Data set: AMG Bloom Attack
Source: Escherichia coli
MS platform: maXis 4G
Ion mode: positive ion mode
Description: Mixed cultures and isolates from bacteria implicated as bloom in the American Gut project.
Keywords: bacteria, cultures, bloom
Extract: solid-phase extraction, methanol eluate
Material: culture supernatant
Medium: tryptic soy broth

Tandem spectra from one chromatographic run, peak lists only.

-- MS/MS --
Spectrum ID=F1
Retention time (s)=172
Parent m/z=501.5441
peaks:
86.053[41]
116.013[19]
118.992[6]
120.022[23]
127.024[10]
129.999[6]
136.009[34]
148.004[9]
155.006[21]
171.066[10]
183.061[16]
185.075[49]
186.078[11]
195.018[7]
199.047[6]
211.039[7]
213.058[26]
214.061[7]
217.028[21]
224.979[6]
229.045[100]
230.048[15]
245.009[22]
260.996[8]
286.039[10]
358.042[7]
360.014[7]
376.042[7]
383.042[49]
384.044[11]
388.005[6]
399.013[21]
400.018[6]
407.996[6]
473.044[7]
484.006[10]

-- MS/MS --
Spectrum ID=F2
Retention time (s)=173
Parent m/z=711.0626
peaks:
84.003[6]
86.054[12]
101.021[5]
120.022[13]
169.051[10]
171.030[12]
181.010[7]
183.025[6]
195.018[8]
197.034[12]
199.011[28]
208.992[5]
217.028[9]
226.993[25]
229.008[10]
230.004[5]
242.032[4]
245.010[8]
280.034[4]
296.054[8]
298.033[21]
342.015[10]
344.016[100]
345.020[16]
369.072[5]
397.055[15]
398.056[4]
428.008[8]
455.044[6]
475.561[6]
476.061[4]
496.073[23]
497.076[7]
539.554[4]
583.043[17]
584.045[7]

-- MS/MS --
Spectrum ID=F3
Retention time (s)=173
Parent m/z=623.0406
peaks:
86.053[3]
156.025[3]
167.001[5]
183.062[4]
194.982[2]
212.001[21]
229.044[100]
230.047[12]
245.009[2]
281.014[16]
308.997[10]
343.031[2]
395.003[15]
396.004[3]
423.022[2]
440.038[14]
441.041[3]
447.010[4]
492.009[4]
606.022[21]
607.026[6]
623.040[4]

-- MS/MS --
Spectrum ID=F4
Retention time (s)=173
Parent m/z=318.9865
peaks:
131.989[7]
135.984[3]
159.971[6]
177.975[77]
178.979[7]
186.972[3]
187.954[4]
204.974[20]
205.960[18]
255.000[6]
273.003[100]
274.004[18]
318.985[35]

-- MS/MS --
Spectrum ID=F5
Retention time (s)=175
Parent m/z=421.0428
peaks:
151.049[56]
152.053[5]
169.053[2]
179.032[13]
207.013[100]
208.017[9]
215.036[72]
216.038[6]
244.987[2]

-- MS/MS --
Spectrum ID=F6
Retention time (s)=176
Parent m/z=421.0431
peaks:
86.057[3]
109.027[3]
116.014[3]
151.050[67]
152.054[8]
179.032[19]
183.008[2]
183.986[3]
207.014[100]
208.018[11]
209.017[2]
215.037[76]
216.039[5]
216.993[2]
223.005[3]
228.990[3]
229.047[2]
244.992[7]

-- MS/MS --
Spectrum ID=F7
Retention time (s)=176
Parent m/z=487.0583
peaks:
86.053[3]
105.019[7]
116.014[7]
117.002[4]
120.022[6]
127.025[2]
129.005[4]
129.996[3]
131.009[3]
132.017[35]
133.019[3]
144.012[3]
145.017[4]
155.006[2]
169.052[2]
188.053[49]
189.010[2]
189.057[8]
215.035[100]
216.039[12]
229.024[10]
230.026[3]
245.048[21]
246.049[3]
257.006[3]
272.026[7]
273.029[43]
274.031[7]
370.031[3]
374.029[41]
375.033[8]
441.070[3]
442.073[2]
487.059[55]

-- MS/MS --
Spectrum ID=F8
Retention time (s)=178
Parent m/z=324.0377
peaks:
95.014[1]
109.024[2]
120.023[1]
121.018[4]
122.034[2]
123.032[3]
135.029[1]
136.009[1]
136.034[2]
137.005[15]
137.039[1]
138.010[4]
150.005[9]
151.014[5]
151.051[25]
152.025[2]
152.054[3]
164.016[3]
165.019[1]
166.011[1]
167.038[4]
177.988[6]
178.992[1]
179.033[43]
180.034[4]
181.037[1]
207.014[32]
208.016[3]
278.051[1]
324.038[100]

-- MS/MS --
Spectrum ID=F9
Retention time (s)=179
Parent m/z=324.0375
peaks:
95.026[2]
102.008[1]
109.026[1]
120.022[7]
121.018[2]
121.998[2]
122.034[2]
123.033[2]
132.016[3]
135.027[2]
137.004[13]
138.009[2]
150.006[9]
151.015[3]
151.049[17]
152.018[2]
152.053[3]
166.031[1]
167.038[3]
168.038[2]
177.912[1]
177.999[15]
178.052[1]
178.999[3]
179.033[45]
180.032[5]
181.008[1]
181.043[4]
186.992[1]
194.038[2]
207.014[31]
208.017[9]
240.016[1]
244.012[1]
250.073[1]
324.038[100]

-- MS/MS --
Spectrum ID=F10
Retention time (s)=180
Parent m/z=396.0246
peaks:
84.039[2]
86.056[3]
98.012[3]
125.994[2]
126.031[4]
137.988[4]
139.021[2]
140.003[10]
154.015[5]
154.049[30]
155.052[5]
162.975[3]
182.030[4]
185.017[4]
194.025[35]
195.002[3]
195.025[3]
195.056[11]
212.014[11]
213.021[3]
223.038[100]
224.042[13]
229.044[6]
230.048[2]
251.018[9]
252.018[2]
269.022[26]
270.024[4]
279.001[54]
280.004[4]
325.049[3]
350.042[12]
351.047[4]
353.029[4]
378.023[4]
396.025[20]

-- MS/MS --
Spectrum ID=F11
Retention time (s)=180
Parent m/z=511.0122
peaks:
130.002[47]
131.006[3]
157.985[4]
209.008[2]
227.010[73]
228.012[12]
229.046[19]
230.049[3]
254.992[100]
255.994[15]
282.973[43]
283.975[10]
379.980[7]
380.982[2]

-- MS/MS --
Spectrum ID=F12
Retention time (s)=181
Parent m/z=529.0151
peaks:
130.003[44]
131.004[4]
157.984[3]
209.011[2]
227.010[83]
228.012[13]
229.046[23]
230.050[3]
254.992[100]
255.994[16]
282.973[56]
283.975[9]
379.980[13]
380.985[5]

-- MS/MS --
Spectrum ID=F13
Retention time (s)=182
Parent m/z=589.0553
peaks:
86.055[6]
130.002[2]
132.976[2]
133.959[4]
148.041[4]
150.978[34]
151.962[9]
156.007[4]
162.973[13]
177.019[2]
183.989[27]
184.991[3]
219.009[22]
220.010[3]
229.046[32]
230.050[5]
236.028[31]
237.010[5]
237.029[6]
244.998[4]
264.009[27]
265.012[4]
318.995[8]
326.053[100]
327.056[18]
346.975[5]
361.015[2]

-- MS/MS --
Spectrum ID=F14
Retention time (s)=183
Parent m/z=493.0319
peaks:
116.013[2]
124.018[5]
136.010[3]
137.988[7]
140.003[2]
151.999[3]
154.050[6]
194.026[100]
195.029[13]
215.038[6]
223.039[49]
224.042[9]
251.020[7]
269.022[9]
279.002[48]
280.005[7]
348.027[16]
349.032[3]
376.011[20]
377.008[4]
447.048[11]
448.053[3]
475.031[3]
493.032[11]

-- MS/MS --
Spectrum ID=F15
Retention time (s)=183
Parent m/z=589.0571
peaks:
86.054[19]
110.019[4]
116.013[8]
120.023[3]
133.959[5]
136.008[4]
144.012[4]
148.042[5]
150.978[27]
151.962[9]
156.004[3]
162.972[14]
167.037[3]
183.066[3]
183.988[19]
184.991[5]
215.034[5]
217.032[4]
219.008[21]
229.047[38]
230.006[6]
230.052[3]
236.028[22]
237.009[4]
244.011[5]
244.997[11]
260.995[3]
264.008[18]
265.016[9]
318.985[7]
319.992[3]
326.008[3]
326.054[100]
327.058[19]
346.974[7]
347.982[5]

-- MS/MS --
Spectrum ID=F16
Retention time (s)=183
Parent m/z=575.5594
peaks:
84.006[11]
86.055[36]
98.049[32]
101.023[20]
116.014[18]
120.024[49]
125.994[15]
126.031[16]
130.002[9]
167.039[22]
183.059[11]
195.021[33]
197.071[48]
199.016[37]
205.034[19]
206.039[9]
208.991[10]
215.039[19]
217.034[24]
225.053[40]
226.995[52]
227.999[9]
229.008[11]
229.044[46]
233.016[22]
234.017[12]
244.011[11]
245.011[29]
326.048[15]
342.020[34]
344.018[100]
345.020[26]
427.065[14]
455.047[31]
456.052[16]
472.071[9]

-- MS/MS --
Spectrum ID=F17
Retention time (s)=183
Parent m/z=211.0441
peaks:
84.919[1]
86.053[11]
87.054[2]
95.996[1]
98.012[5]
99.033[2]
106.911[1]
112.971[2]
114.039[7]
118.012[2]
121.045[1]
134.018[1]
136.040[1]
138.059[4]
139.041[1]
141.034[1]
152.992[2]
154.001[5]
155.031[2]
162.027[1]
165.956[1]
166.046[2]
183.064[5]
184.060[3]
184.984[1]
189.973[2]
192.044[2]
192.069[3]
193.059[2]
195.042[2]
211.045[100]

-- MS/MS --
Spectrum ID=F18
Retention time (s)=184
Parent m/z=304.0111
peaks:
86.054[5]
105.020[5]
115.000[4]
117.015[7]
118.006[5]
119.017[8]
121.018[2]
127.989[3]
129.008[7]
130.988[2]
132.018[5]
143.006[4]
145.022[3]
146.028[4]
156.005[6]
158.019[3]
169.980[3]
170.988[19]
172.976[5]
183.989[9]
186.003[7]
187.000[3]
188.054[20]
189.059[5]
192.011[4]
227.999[3]
229.973[100]
230.045[6]
230.978[9]
234.039[20]
235.044[3]
240.024[3]
258.025[8]
286.009[33]
287.013[9]
304.009[37]

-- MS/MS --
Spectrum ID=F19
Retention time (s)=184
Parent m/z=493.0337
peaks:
124.017[5]
137.990[5]
140.003[3]
151.998[4]
154.049[6]
194.026[100]
195.028[11]
215.039[10]
223.039[55]
224.042[7]
229.047[5]
251.021[8]
269.022[11]
279.003[69]
280.006[10]
348.027[24]
349.037[4]
376.009[26]
377.017[4]
447.049[11]
448.052[2]
475.032[2]
493.033[18]

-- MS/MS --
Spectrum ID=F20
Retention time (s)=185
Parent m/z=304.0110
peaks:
105.020[4]
114.998[4]
117.009[3]
119.017[5]
120.024[3]
127.989[3]
129.010[5]
132.019[7]
141.003[3]
144.008[2]
145.022[3]
147.007[3]
156.012[5]
156.995[3]
164.034[4]
170.987[13]
172.031[3]
178.004[4]
182.010[7]
186.006[5]
188.021[3]
188.054[22]
210.038[5]
211.969[3]
229.972[100]
230.978[6]
231.977[2]
234.036[15]
235.038[3]
238.970[3]
240.025[3]
258.029[18]
260.058[4]
286.010[47]
287.013[8]
304.011[40]

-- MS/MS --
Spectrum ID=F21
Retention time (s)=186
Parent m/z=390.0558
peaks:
86.053[5]
91.011[5]
105.020[5]
117.000[8]
120.024[36]
129.006[5]
130.005[7]
132.018[39]
135.026[4]
143.028[4]
144.013[5]
156.006[6]
159.021[9]
168.006[6]
188.055[94]
189.057[10]
195.999[4]
200.031[4]
227.004[4]
231.043[6]
231.989[5]
241.022[4]
242.979[10]
245.048[25]
246.061[4]
255.029[8]
259.008[4]
270.954[5]
273.032[31]
274.035[5]
277.025[100]
278.029[21]
359.989[11]
360.975[4]
387.963[14]
390.055[65]

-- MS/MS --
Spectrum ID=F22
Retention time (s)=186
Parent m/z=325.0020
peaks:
86.054[11]
105.018[7]
106.996[4]
107.990[9]
109.017[4]
110.020[4]
116.014[11]
116.999[7]
119.014[6]
120.021[40]
121.027[6]
122.009[4]
123.022[4]
130.001[5]
131.009[7]
132.019[35]
136.045[6]
137.007[11]
137.043[4]
143.985[4]
144.012[6]
150.001[5]
151.050[5]
178.002[100]
178.992[4]
179.030[11]
181.039[6]
181.996[6]
187.982[5]
208.032[12]
213.058[4]
244.013[6]
276.045[20]
277.042[11]
322.983[5]
324.999[13]

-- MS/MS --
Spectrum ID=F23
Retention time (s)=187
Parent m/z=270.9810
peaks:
86.056[2]
110.009[2]
114.999[12]
117.013[2]
118.008[3]
119.014[2]
127.990[3]
130.004[13]
141.998[15]
143.005[6]
144.012[5]
153.991[2]
155.997[2]
157.014[2]
157.987[7]
158.010[3]
159.999[3]
166.999[2]
168.996[6]
170.005[3]
171.010[2]
179.993[9]
181.975[2]
182.000[2]
183.984[2]
194.989[2]
205.987[2]
206.996[4]
207.978[2]
224.002[2]
224.995[9]
225.977[2]
244.991[3]
252.978[8]
253.980[2]
270.980[100]

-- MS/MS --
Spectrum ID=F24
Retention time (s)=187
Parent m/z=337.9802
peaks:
86.054[16]
116.015[22]
117.014[9]
119.015[6]
120.024[7]
123.983[8]
127.989[6]
130.005[28]
131.011[7]
144.016[9]
145.989[8]
166.012[6]
170.988[7]
175.988[6]
176.992[7]
179.034[8]
193.049[7]
195.003[6]
213.960[9]
216.989[9]
222.020[11]
231.961[9]
232.009[7]
258.985[8]
259.947[6]
268.009[19]
273.995[39]
274.998[8]
291.997[14]
304.961[8]
309.968[6]
319.980[100]
320.980[23]
326.993[26]
336.043[6]
337.982[33]

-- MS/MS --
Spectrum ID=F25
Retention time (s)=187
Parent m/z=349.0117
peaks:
86.055[30]
96.996[3]
112.056[3]
117.015[3]
120.024[100]
121.027[16]
130.988[6]
134.035[3]
145.990[3]
146.992[3]
154.019[3]
154.088[3]
156.028[37]
157.987[5]
162.049[3]
165.028[3]
165.977[3]
166.008[74]
167.013[7]
171.999[3]
184.007[3]
195.969[3]
210.985[4]
216.991[5]
217.975[3]
219.058[4]
226.971[5]
234.040[5]
234.997[3]
241.018[3]
244.955[3]
252.986[4]
266.962[4]
296.077[3]
347.024[5]
349.014[15]

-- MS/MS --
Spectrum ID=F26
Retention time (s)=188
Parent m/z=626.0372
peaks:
86.055[3]
116.016[18]
159.975[12]
177.977[50]
178.979[5]
183.064[43]
184.067[4]
187.957[13]
205.960[47]
206.961[6]
211.045[66]
212.048[7]
229.048[8]
255.006[3]
273.007[100]
274.009[14]
300.989[59]
301.991[9]
326.055[88]
327.058[16]
397.997[72]
398.999[16]
400.001[2]
483.045[5]
511.028[17]
512.028[5]
626.038[3]

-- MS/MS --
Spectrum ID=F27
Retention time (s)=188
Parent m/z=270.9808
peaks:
86.054[2]
93.982[2]
104.984[4]
115.000[5]
130.003[19]
132.989[3]
139.975[2]
140.988[2]
142.000[15]
143.006[4]
144.012[14]
153.995[2]
157.000[3]
157.986[6]
158.005[5]
159.019[2]
159.998[4]
168.997[6]
169.995[2]
172.017[2]
179.994[4]
180.997[3]
183.931[2]
197.017[6]
200.015[2]
206.992[6]
208.980[2]
210.983[2]
223.999[2]
224.999[9]
227.998[15]
237.953[2]
243.002[4]
244.994[5]
252.981[13]
270.982[100]

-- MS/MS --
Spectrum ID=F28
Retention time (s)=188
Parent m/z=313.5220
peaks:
86.055[24]
116.015[87]
117.017[4]
120.024[3]
131.993[4]
159.975[9]
166.007[2]
177.977[71]
178.977[7]
183.065[8]
184.984[2]
186.010[2]
187.956[10]
204.977[4]
205.960[49]
206.960[4]
216.975[3]
230.982[2]
255.005[5]
273.007[100]
274.010[16]
275.014[2]
300.989[63]
301.991[13]

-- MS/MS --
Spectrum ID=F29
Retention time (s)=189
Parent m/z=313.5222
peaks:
86.056[21]
116.016[78]
117.019[5]
131.994[5]
132.977[3]
159.976[15]
177.978[77]
178.981[6]
183.065[7]
186.011[3]
187.958[14]
204.977[4]
205.960[41]
206.962[5]
216.971[4]
230.982[5]
255.007[3]
273.007[100]
274.009[12]
275.010[3]
300.989[63]
301.992[9]

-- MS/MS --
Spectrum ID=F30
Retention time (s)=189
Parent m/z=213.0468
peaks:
80.010[2]
81.030[4]
85.025[2]
86.056[3]
87.060[2]
93.024[4]
98.013[2]
100.034[2]
105.021[3]
107.034[2]
112.003[2]
115.043[1]
116.021[2]
126.924[2]
128.026[1]
149.061[5]
155.007[4]
156.084[2]
159.042[1]
160.041[2]
166.984[1]
168.001[2]
168.062[3]
169.066[1]
170.021[2]
170.892[2]
171.014[2]
178.049[1]
182.014[1]
185.002[2]
185.078[3]
211.022[2]
213.046[100]

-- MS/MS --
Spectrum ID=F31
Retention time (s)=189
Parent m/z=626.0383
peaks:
116.016[17]
159.975[13]
177.978[51]
178.981[5]
183.064[40]
184.066[3]
187.957[13]
205.959[43]
206.962[4]
211.045[69]
212.048[8]
229.048[8]
255.005[2]
273.007[97]
274.010[15]
300.989[61]
301.991[9]
326.055[100]
327.058[18]
397.997[79]
399.000[18]
400.001[2]
483.048[6]
484.049[2]
511.029[21]
512.031[6]
626.037[3]

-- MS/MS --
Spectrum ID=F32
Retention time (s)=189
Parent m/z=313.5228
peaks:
86.055[23]
116.016[88]
117.019[4]
131.993[3]
159.975[15]
177.977[71]
178.981[8]
183.065[8]
186.015[4]
187.957[10]
204.978[5]
205.960[50]
206.962[7]
216.969[4]
230.977[2]
255.005[4]
273.007[100]
274.011[16]
300.989[62]
301.991[13]

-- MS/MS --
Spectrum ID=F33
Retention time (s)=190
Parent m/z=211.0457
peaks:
81.036[2]
86.055[11]
93.023[1]
97.019[1]
97.041[2]
98.013[7]
108.026[2]
110.008[1]
114.038[1]
121.019[1]
121.033[1]
123.981[2]
127.029[1]
127.989[1]
137.008[1]
138.062[3]
152.992[1]
154.003[10]
155.006[2]
155.084[1]
161.978[1]
164.067[5]
167.077[1]
183.064[8]
192.029[1]
192.050[3]
194.033[1]
195.043[1]
196.992[1]
200.987[2]
211.045[100]

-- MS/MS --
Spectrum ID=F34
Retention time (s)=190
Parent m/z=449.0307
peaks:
106.998[3]
120.026[7]
122.997[10]
132.019[3]
137.040[3]
141.000[3]
144.012[5]
149.036[3]
169.045[4]
179.034[72]
179.068[3]
180.038[12]
205.042[3]
207.058[4]
213.033[5]
215.039[100]
216.040[10]
216.988[3]
229.048[4]
231.984[3]
234.997[57]
235.038[9]
236.001[4]
269.004[3]
273.003[3]
286.046[3]
312.036[3]
331.997[3]
335.002[3]
403.043[6]
416.963[3]
446.062[3]
446.996[6]
447.023[4]
447.053[5]
449.033[14]

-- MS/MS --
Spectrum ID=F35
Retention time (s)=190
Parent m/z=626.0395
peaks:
86.056[2]
116.016[20]
159.976[11]
177.978[50]
178.981[5]
183.064[43]
184.066[4]
187.958[11]
205.961[45]
206.963[4]
211.046[75]
212.049[9]
215.038[2]
229.049[12]
244.016[3]
255.005[3]
273.008[100]
274.010[16]
300.989[68]
301.992[10]
326.056[99]
327.058[17]
328.059[2]
397.997[87]
398.999[19]
400.000[3]
483.047[5]
511.029[23]
512.032[7]
626.041[3]

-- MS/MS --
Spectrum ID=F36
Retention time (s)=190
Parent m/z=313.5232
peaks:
86.056[27]
90.012[5]
116.016[93]
117.018[4]
131.993[2]
159.974[15]
160.971[3]
177.978[80]
178.981[9]
183.063[9]
186.008[3]
187.957[7]
200.072[6]
205.961[33]
206.960[5]
211.048[4]
216.973[2]
230.980[2]
255.007[4]
273.008[100]
274.011[17]
275.019[2]
277.089[2]
300.990[81]
301.991[6]

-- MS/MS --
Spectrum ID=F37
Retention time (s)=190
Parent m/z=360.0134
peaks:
102.990[39]
153.995[8]
154.999[23]
156.008[36]
166.995[22]
168.002[32]
169.009[12]
170.017[15]
179.996[18]
181.003[7]
182.010[14]
183.017[6]
183.990[6]
184.999[11]
194.007[10]
197.998[11]
212.007[6]
213.985[13]
224.040[14]
226.055[6]
254.037[11]
258.029[24]
270.025[69]
271.025[13]
282.018[42]
283.022[10]
296.028[24]
298.002[10]
300.020[68]
301.021[17]
314.029[28]
324.009[7]
342.013[11]
358.011[8]
358.084[21]
360.014[100]

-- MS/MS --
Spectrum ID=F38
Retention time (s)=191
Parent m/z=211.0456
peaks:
86.055[17]
87.059[1]
98.014[5]
100.027[2]
109.048[2]
113.015[1]
114.038[10]
115.015[2]
122.027[2]
123.060[1]
127.024[2]
127.995[1]
138.062[8]
141.998[1]
143.929[2]
146.025[2]
153.062[2]
154.003[6]
154.917[2]
155.005[2]
155.078[1]
163.999[2]
164.080[2]
167.060[1]
178.994[1]
183.065[10]
184.976[1]
185.087[2]
189.957[1]
190.034[2]
194.020[1]
195.955[1]
195.981[2]
196.008[1]
202.013[2]
211.046[100]

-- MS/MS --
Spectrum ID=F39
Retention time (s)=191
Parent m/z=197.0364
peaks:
81.032[1]
85.010[2]
98.014[2]
124.055[1]
135.052[2]
137.069[2]
141.073[6]
149.035[1]
150.042[1]
152.036[1]
152.997[1]
153.999[12]
154.998[1]
161.052[1]
169.055[15]
170.053[3]
178.947[1]
179.983[1]
180.022[2]
197.038[100]

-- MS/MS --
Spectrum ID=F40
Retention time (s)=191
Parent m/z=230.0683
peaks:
86.055[65]
87.059[5]
99.033[13]
100.037[2]
132.040[100]
133.041[5]
181.014[7]
184.085[9]
212.067[3]
230.064[3]
